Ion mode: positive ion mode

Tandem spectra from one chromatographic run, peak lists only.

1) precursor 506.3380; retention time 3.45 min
105.0748, 79; 106.0768, 139; 137.0743, 645; 146.0877, 51; 147.0618, 75; 148.0426, 51; 167.1269, 67; 183.0849, 306; 184.1188, 54; 186.0956, 73; 248.1084, 123; 275.1251, 53; 290.1196, 149; 307.3232, 85; 308.1281, 254; 339.1593, 79; 345.8232, 60; 392.2556, 86; 399.1878, 73; 407.7859, 75; 409.8149, 60; 425.8118, 77; 429.3219, 57; 429.7996, 70; 470.3051, 76; 488.3282, 116; 489.3072, 59; 506.3375, 999

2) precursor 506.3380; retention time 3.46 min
90.0568, 48; 92.0663, 52; 136.0848, 82; 137.0750, 964; 140.1164, 40; 147.0561, 40; 150.0341, 46; 163.1323, 43; 194.0990, 40; 194.1224, 85; 225.0939, 94; 242.8204, 43; 243.0460, 51; 248.1023, 55; 249.1267, 179; 249.9165, 43; 266.1252, 132; 290.1187, 123; 305.9779, 116; 308.1337, 179; 325.0737, 84; 365.2646, 67; 371.2201, 40; 392.2543, 157; 393.2482, 59; 407.8044, 41; 443.1405, 50; 506.3329, 999

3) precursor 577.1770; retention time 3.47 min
91.0588, 51; 95.0518, 62; 98.0635, 47; 122.0660, 65; 154.1415, 60; 170.0706, 69; 181.1068, 49; 228.0941, 999; 229.0981, 67; 337.1725, 52; 350.0889, 405; 352.0930, 110; 374.0912, 59; 376.1055, 178; 389.1021, 54; 392.1062, 55; 401.1095, 69; 402.0806, 100; 427.1129, 95; 443.1170, 215; 457.1314, 105; 469.1285, 85; 493.1181, 63; 511.1564, 90; 541.1577, 64; 547.1661, 105; 559.1763, 126; 577.1715, 379

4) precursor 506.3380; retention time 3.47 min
84.0484, 63; 84.0834, 56; 91.0583, 78; 93.0694, 54; 107.0881, 89; 117.0703, 56; 135.0886, 53; 137.0748, 930; 147.0540, 67; 147.0849, 95; 152.0396, 62; 174.0918, 45; 185.1474, 48; 194.0452, 95; 290.1183, 206; 290.1455, 39; 291.1079, 52; 301.9312, 48; 308.1269, 486; 323.1514, 106; 347.1712, 99; 364.2638, 74; 392.2527, 184; 407.8040, 65; 424.3394, 39; 447.2422, 53; 488.3378, 110; 506.3349, 999

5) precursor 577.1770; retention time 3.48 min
122.0648, 102; 125.0608, 76; 181.1079, 80; 192.0720, 81; 218.1651, 89; 228.0947, 999; 290.1745, 81; 304.1882, 85; 350.0919, 660; 351.0954, 122; 352.0868, 171; 374.0877, 130; 375.0908, 96; 376.0713, 130; 377.0972, 107; 382.2451, 116; 392.1010, 140; 402.0908, 107; 418.1247, 96; 428.1299, 127; 439.4052, 126; 443.1135, 512; 469.1316, 123; 493.1387, 74; 495.1520, 81; 541.1449, 76; 559.1670, 98; 577.1765, 484

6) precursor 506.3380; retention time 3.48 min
134.0970, 41; 137.0747, 710; 138.0798, 56; 156.1475, 96; 172.0679, 49; 194.1396, 54; 195.1082, 42; 206.1234, 55; 223.0506, 39; 237.1500, 52; 248.1087, 43; 248.1491, 87; 253.1660, 53; 272.0484, 59; 278.0633, 40; 290.1167, 130; 308.1277, 122; 308.1500, 37; 309.1287, 57; 351.1693, 48; 361.2672, 39; 364.2625, 61; 389.2310, 43; 405.2516, 80; 407.7974, 54; 409.2962, 41; 425.8089, 56; 506.3378, 999

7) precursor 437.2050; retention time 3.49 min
78.9921, 136; 92.0538, 213; 94.9177, 97; 107.0508, 145; 119.0925, 121; 124.0258, 102; 130.0756, 184; 131.0676, 97; 142.0623, 145; 147.0866, 95; 182.1265, 99; 183.0588, 73; 207.1019, 80; 215.0934, 108; 219.1503, 78; 235.1312, 73; 259.0958, 390; 273.1161, 114; 279.1661, 131; 287.7979, 162; 299.2607, 78; 303.1335, 119; 308.9062, 99; 324.2122, 92; 376.1018, 143; 376.2988, 114; 378.9903, 80; 437.2058, 999

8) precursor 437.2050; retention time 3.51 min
83.0862, 56; 91.0595, 111; 142.0519, 95; 142.0713, 34; 147.0527, 37; 152.0774, 39; 155.0188, 39; 172.0443, 34; 173.1295, 41; 176.1126, 41; 179.1265, 83; 196.1699, 79; 208.0364, 37; 222.2250, 35; 224.1217, 61; 226.1422, 46; 229.1305, 40; 239.0973, 38; 259.1024, 190; 259.1159, 37; 262.0303, 46; 291.2309, 44; 303.1369, 128; 305.1314, 50; 356.1516, 51; 376.1625, 41; 392.2932, 52; 437.2076, 999

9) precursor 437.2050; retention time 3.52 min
84.0844, 140; 91.0594, 72; 92.0556, 53; 95.0840, 72; 105.0762, 78; 106.0661, 56; 120.0556, 95; 128.0625, 58; 151.0726, 113; 151.0825, 115; 158.0789, 60; 176.0939, 55; 193.0882, 53; 215.1127, 53; 227.0728, 58; 256.1495, 76; 257.1207, 55; 259.1023, 107; 260.1110, 129; 261.1270, 53; 278.9939, 56; 279.0677, 60; 279.8762, 64; 283.1233, 101; 291.9789, 55; 303.1379, 205; 325.1791, 109; 437.2057, 999

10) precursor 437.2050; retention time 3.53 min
118.0773, 49; 121.0364, 101; 130.0692, 49; 136.0783, 44; 145.0706, 35; 160.0225, 69; 186.0958, 34; 193.0429, 28; 205.0989, 47; 217.0889, 41; 219.1298, 32; 226.1112, 30; 227.0166, 34; 256.1376, 42; 257.1280, 141; 259.1047, 281; 294.1149, 65; 294.1761, 41; 304.1203, 27; 310.8069, 43; 321.1054, 40; 348.1628, 27; 361.3138, 32; 374.0540, 28; 374.2572, 36; 392.0998, 29; 421.4218, 30; 437.2030, 999

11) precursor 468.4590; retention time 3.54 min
84.0860, 115; 102.0961, 249; 108.0873, 44; 122.0630, 48; 123.1173, 44; 131.0915, 54; 153.0736, 56; 193.2084, 53; 267.2772, 42; 288.9417, 43; 291.0771, 53; 311.3037, 999; 312.3049, 111; 326.3121, 92; 367.8414, 106; 368.3636, 366; 369.3666, 148; 407.2152, 48; 452.3993, 51

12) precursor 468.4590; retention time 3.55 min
84.0854, 119; 85.0706, 52; 95.0882, 142; 102.0954, 270; 123.0849, 59; 206.1094, 49; 212.2428, 65; 230.2607, 56; 311.3041, 999; 312.3087, 209; 349.8303, 49; 368.3629, 544; 369.3678, 187; 408.2333, 77

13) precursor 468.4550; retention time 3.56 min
81.0739, 65; 85.0674, 59; 102.0967, 233; 105.0755, 140; 111.0485, 88; 133.0402, 109; 154.0792, 54; 157.1033, 125; 181.1042, 77; 183.1198, 53; 197.1641, 57; 200.1459, 46; 212.2410, 55; 220.1231, 73; 223.0113, 72; 230.2620, 122; 231.2655, 46; 269.9337, 67; 279.0718, 54; 311.3073, 999; 312.3089, 193; 326.3057, 62; 349.8018, 104; 349.8331, 79; 360.3517, 97; 368.3628, 361; 369.3690, 83; 370.3584, 49

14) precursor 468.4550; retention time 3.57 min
73.0313, 251; 81.0693, 61; 91.0572, 253; 95.0966, 61; 102.0964, 405; 112.1185, 65; 116.0668, 145; 129.0748, 91; 136.0839, 110; 159.1071, 72; 171.1077, 94; 182.1105, 77; 206.1357, 65; 212.2423, 77; 230.2579, 274; 231.2588, 70; 256.1170, 68; 311.3066, 999; 312.3055, 192; 325.8049, 63; 326.3096, 217; 327.3235, 80; 331.1273, 131; 350.8200, 87; 368.3613, 514; 369.3687, 142; 369.3866, 148; 408.2210, 93

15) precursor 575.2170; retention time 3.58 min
107.0548, 117; 112.0788, 72; 135.0827, 131; 154.1218, 72; 157.1111, 72; 166.1218, 84; 172.0883, 179; 173.1109, 92; 197.1424, 87; 209.1222, 156; 238.1750, 92; 242.1190, 159; 264.9921, 72; 279.0579, 112; 289.1199, 97; 340.1623, 72; 351.1171, 159; 365.0987, 109; 368.0533, 87; 372.2530, 136; 376.0724, 139; 377.0699, 114; 392.1832, 151; 457.6997, 79; 523.1305, 74; 539.2383, 749; 540.2366, 134; 575.2200, 999

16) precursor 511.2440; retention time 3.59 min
105.0750, 64; 117.0724, 45; 129.0758, 84; 145.0643, 52; 155.0905, 59; 165.0749, 45; 213.1004, 45; 217.1243, 107; 241.0856, 62; 407.2307, 999; 408.2353, 269

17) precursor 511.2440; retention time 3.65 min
83.0912, 97; 91.0557, 156; 93.0780, 78; 95.0932, 154; 105.0735, 78; 106.0746, 92; 107.0889, 111; 114.0995, 146; 117.0742, 75; 128.0695, 199; 132.0553, 65; 145.0679, 73; 147.1093, 119; 165.0871, 60; 168.1018, 224; 172.0788, 76; 199.0712, 59; 217.1177, 171; 241.0936, 148; 253.1786, 118; 299.2661, 194; 349.7737, 60; 364.2396, 64; 394.3673, 68; 407.2325, 999; 408.2374, 368; 435.8282, 64; 511.2481, 360

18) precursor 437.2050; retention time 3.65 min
69.0384, 44; 96.0611, 30; 105.0743, 57; 118.0733, 47; 119.0841, 53; 128.0859, 32; 130.0658, 64; 146.0605, 147; 146.0700, 368; 151.1666, 32; 158.0670, 88; 174.1043, 29; 199.0644, 34; 209.0760, 35; 210.1123, 40; 219.1135, 72; 225.9891, 31; 232.0922, 43; 241.1966, 51; 260.1120, 33; 268.3354, 33; 297.1052, 31; 303.1304, 43; 304.1432, 35; 363.1213, 32; 418.1271, 31; 420.2023, 54; 437.2096, 999

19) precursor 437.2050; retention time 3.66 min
71.0161, 32; 81.0012, 27; 81.0705, 34; 109.0690, 52; 130.0624, 53; 146.0644, 338; 147.0689, 45; 148.0706, 32; 150.0736, 51; 158.0638, 112; 162.0577, 27; 198.1048, 51; 210.0549, 26; 211.0130, 43; 232.1063, 29; 249.1103, 26; 256.1067, 47; 259.1064, 26; 260.0350, 58; 264.9857, 27; 280.2661, 27; 296.0208, 32; 303.1323, 155; 309.8085, 46; 318.2087, 26; 334.1243, 33; 399.4072, 42; 437.2047, 999

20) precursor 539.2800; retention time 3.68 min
115.0603, 44; 118.0775, 51; 129.0798, 54; 136.1119, 48; 159.1298, 40; 166.0889, 90; 186.1047, 116; 213.0999, 59; 249.0531, 114; 261.9912, 46; 363.1987, 80; 407.2303, 999; 408.2400, 302; 522.3036, 76

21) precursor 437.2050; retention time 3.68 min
84.0836, 19; 91.0623, 19; 108.0853, 23; 115.0547, 19; 120.0893, 28; 121.0469, 19; 122.1020, 63; 131.0926, 17; 133.0609, 17; 146.0669, 211; 147.0637, 23; 147.1137, 24; 149.0541, 17; 152.0698, 17; 158.0664, 46; 167.0961, 26; 174.0968, 18; 175.1554, 18; 183.1139, 17; 243.1034, 23; 280.0890, 19; 303.1237, 105; 307.0178, 21; 344.2996, 18; 356.8519, 44; 389.2335, 26; 396.2353, 44; 437.2069, 999

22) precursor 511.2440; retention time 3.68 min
69.0719, 99; 81.0728, 180; 91.0574, 173; 95.0880, 213; 109.1070, 281; 111.1211, 165; 114.0937, 300; 115.0563, 87; 130.0728, 86; 143.0835, 83; 148.0859, 87; 154.0685, 150; 155.0822, 87; 158.1018, 177; 172.0805, 274; 197.0976, 86; 199.1075, 102; 213.0062, 97; 213.1641, 84; 217.1251, 107; 290.1831, 79; 299.2673, 999; 300.2662, 147; 349.7766, 200; 407.2289, 639; 408.2263, 106; 408.2428, 78; 511.2388, 738

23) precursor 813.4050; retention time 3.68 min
81.0682, 8; 131.0718, 19; 136.0929, 11; 154.1293, 9; 159.1111, 9; 173.1018, 15; 186.0768, 6; 209.1172, 10; 252.3121, 7; 253.1678, 22; 253.1956, 77; 254.1269, 8; 363.1628, 7; 411.1757, 11; 437.2088, 9; 439.1740, 22; 439.2077, 14; 442.6536, 6; 449.7584, 6; 528.2819, 12; 538.2606, 6; 560.2500, 10; 632.3296, 6; 648.3228, 5; 740.3948, 8; 797.4633, 7; 800.1945, 5; 813.4045, 999

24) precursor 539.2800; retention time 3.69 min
91.0570, 80; 93.0753, 42; 107.0495, 60; 117.0736, 45; 122.0957, 50; 171.1317, 64; 174.9685, 45; 191.1208, 70; 213.0121, 61; 215.1418, 46; 217.1302, 81; 217.2439, 41; 222.1290, 45; 257.1335, 92; 259.1075, 41; 363.2033, 158; 364.2057, 68; 397.0804, 54; 407.2313, 999; 408.2325, 142

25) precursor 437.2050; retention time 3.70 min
95.0450, 99; 95.0850, 27; 106.0832, 27; 110.1049, 28; 110.9878, 52; 116.1168, 27; 141.0768, 64; 146.0654, 249; 146.1003, 34; 148.0777, 53; 151.0877, 70; 158.0670, 78; 159.0962, 36; 167.8188, 38; 168.0741, 39; 173.9992, 32; 189.0376, 28; 200.0891, 33; 261.1191, 30; 266.1374, 29; 270.1942, 28; 281.0284, 27; 303.1294, 51; 327.1408, 30; 338.3218, 42; 338.8187, 43; 348.1703, 30; 437.2080, 999

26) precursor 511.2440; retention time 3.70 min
67.0582, 50; 81.0744, 138; 83.0914, 55; 85.1058, 88; 89.0631, 41; 95.0890, 303; 96.0911, 41; 97.1051, 91; 109.1058, 109; 111.1224, 41; 114.0957, 394; 115.1004, 61; 123.1217, 117; 137.1392, 52; 172.0834, 57; 243.2422, 161; 299.2679, 999; 300.2727, 253; 511.2430, 133

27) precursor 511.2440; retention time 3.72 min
81.0743, 172; 83.0896, 70; 85.1057, 82; 95.0897, 339; 97.1067, 83; 109.1049, 164; 111.1228, 46; 114.0962, 458; 115.1001, 52; 123.1226, 83; 243.2402, 86; 299.2668, 999; 300.2711, 271

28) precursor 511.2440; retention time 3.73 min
71.0902, 42; 81.0746, 146; 83.0896, 41; 85.1050, 110; 95.0895, 281; 97.1057, 77; 109.1063, 164; 111.1209, 42; 114.0959, 434; 123.1223, 67; 137.1373, 46; 243.2398, 103; 299.2687, 999; 300.2717, 269

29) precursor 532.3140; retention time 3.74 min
81.0731, 78; 85.1045, 79; 95.0888, 214; 97.1043, 59; 109.1050, 146; 112.0573, 68; 114.0979, 94; 120.9710, 619; 123.1234, 76; 135.0938, 66; 136.0792, 724; 137.0821, 69; 137.1150, 353; 154.0876, 53; 174.0987, 53; 193.1043, 61; 195.0094, 179; 234.0594, 509; 235.0631, 55; 235.0918, 543; 236.0283, 56; 243.2387, 67; 283.1811, 57; 299.2668, 999; 300.2729, 188; 412.3226, 91; 456.8096, 86; 522.2825, 117

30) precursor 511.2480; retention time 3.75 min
69.0720, 42; 81.0738, 163; 83.0899, 86; 85.1068, 96; 95.0899, 270; 96.0910, 53; 97.1050, 72; 109.1063, 170; 111.1211, 41; 114.0961, 458; 123.1218, 72; 137.1370, 41; 243.2401, 104; 299.2674, 999; 300.2711, 210; 511.2417, 47
